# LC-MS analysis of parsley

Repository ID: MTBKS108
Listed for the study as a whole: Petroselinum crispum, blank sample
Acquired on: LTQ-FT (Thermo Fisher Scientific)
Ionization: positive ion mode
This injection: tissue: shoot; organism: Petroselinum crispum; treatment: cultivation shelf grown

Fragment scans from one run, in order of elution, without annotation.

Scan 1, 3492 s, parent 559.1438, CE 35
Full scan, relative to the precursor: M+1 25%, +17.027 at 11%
542.3014 (int. 9)
541.3671 (int. 100)
540.3912 (int. 86)
531.3428 (int. 20)
527.1361 (int. 29)
523.4627 (int. 12)
519.4821 (int. 10)
515.4813 (int. 19)
513.3323 (int. 25)
500.9440 (int. 9)
499.4326 (int. 29)
481.4283 (int. 12)
476.8544 (int. 16)
458.6865 (int. 10)
438.1747 (int. 9)
394.9217 (int. 35)
377.2159 (int. 15)
369.2634 (int. 12)
366.3610 (int. 9)
304.9789 (int. 9)
293.1203 (int. 10)
251.2616 (int. 9)

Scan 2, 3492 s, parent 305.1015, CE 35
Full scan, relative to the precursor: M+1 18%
203.0274 (int. 100)

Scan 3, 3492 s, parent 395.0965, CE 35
377.3294 (int. 14)
376.6660 (int. 7)
291.2058 (int. 11)
273.2042 (int. 3)
231.0860 (int. 10)
212.9723 (int. 3)
165.0053 (int. 2)
146.9716 (int. 100)
127.0034 (int. 3)
118.9807 (int. 4)

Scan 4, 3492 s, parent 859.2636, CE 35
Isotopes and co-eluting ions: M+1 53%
841.1640 (int. 4)
840.2857 (int. 4)
611.2798 (int. 8)
520.1334 (int. 5)
519.1935 (int. 100)
475.2548 (int. 5)
433.1486 (int. 7)
313.1446 (int. 3)
272.1716 (int. 5)
271.0697 (int. 72)

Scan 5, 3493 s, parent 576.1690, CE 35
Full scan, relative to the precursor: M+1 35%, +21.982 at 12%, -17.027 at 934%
564.6991 (int. 8)
559.2980 (int. 6)
558.3461 (int. 39)
557.3594 (int. 30)
544.2757 (int. 13)
540.1163 (int. 5)
531.3138 (int. 7)
530.4328 (int. 8)
529.5466 (int. 7)
509.3331 (int. 6)
505.3344 (int. 5)
489.2694 (int. 4)
434.4293 (int. 6)
427.1895 (int. 4)
426.1439 (int. 7)
421.3792 (int. 4)
406.8111 (int. 5)
395.0983 (int. 100)
384.4118 (int. 4)
367.1484 (int. 5)
358.9276 (int. 4)
273.1862 (int. 5)

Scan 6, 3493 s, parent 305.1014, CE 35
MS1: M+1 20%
202.9741 (int. 100)

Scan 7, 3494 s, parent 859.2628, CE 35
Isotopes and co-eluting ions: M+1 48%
841.0888 (int. 5)
727.2556 (int. 4)
611.3530 (int. 8)
593.1205 (int. 3)
520.1804 (int. 7)
519.1495 (int. 100)
475.3033 (int. 2)
433.2012 (int. 7)
349.2017 (int. 2)
313.2764 (int. 3)
272.0793 (int. 3)
271.0968 (int. 79)

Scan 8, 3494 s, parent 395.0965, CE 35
377.0566 (int. 21)
291.1832 (int. 11)
231.1110 (int. 13)
165.0007 (int. 5)
146.9368 (int. 100)
127.0015 (int. 4)
118.9628 (int. 5)

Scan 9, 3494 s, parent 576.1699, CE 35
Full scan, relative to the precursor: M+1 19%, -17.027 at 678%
559.3790 (int. 8)
558.5092 (int. 27)
557.3899 (int. 31)
544.0846 (int. 13)
540.4320 (int. 6)
521.9228 (int. 2)
487.5152 (int. 3)
442.9937 (int. 4)
437.3837 (int. 2)
435.3211 (int. 5)
433.2494 (int. 6)
432.0953 (int. 2)
429.2787 (int. 4)
423.4573 (int. 3)
417.2908 (int. 5)
407.1481 (int. 3)
395.0389 (int. 100)
349.4190 (int. 4)
316.9276 (int. 3)
311.2125 (int. 3)
271.0473 (int. 2)
255.2146 (int. 4)

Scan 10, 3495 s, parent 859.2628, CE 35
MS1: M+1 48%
773.1723 (int. 2)
727.1320 (int. 3)
611.3082 (int. 8)
593.3843 (int. 2)
561.1777 (int. 2)
520.1977 (int. 17)
519.1857 (int. 100)
475.2712 (int. 3)
433.1333 (int. 6)
272.0880 (int. 8)
271.0858 (int. 60)

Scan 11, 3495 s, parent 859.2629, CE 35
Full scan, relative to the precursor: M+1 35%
727.1884 (int. 3)
612.3849 (int. 2)
611.3035 (int. 6)
520.2124 (int. 14)
519.1797 (int. 100)
433.1491 (int. 8)
272.1022 (int. 7)
271.0628 (int. 65)

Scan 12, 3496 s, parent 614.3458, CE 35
597.6096 (int. 5)
596.3810 (int. 64)
595.4816 (int. 100)
582.2524 (int. 7)
570.3976 (int. 29)
569.4293 (int. 68)
568.2064 (int. 6)
552.5036 (int. 8)
503.2421 (int. 5)
477.2392 (int. 7)
476.1927 (int. 21)
467.4451 (int. 9)
465.3423 (int. 11)
464.3976 (int. 7)
450.0068 (int. 21)
448.7214 (int. 14)
431.1633 (int. 8)
407.1401 (int. 5)
365.3876 (int. 16)
311.2864 (int. 4)
289.2142 (int. 7)
267.2377 (int. 4)
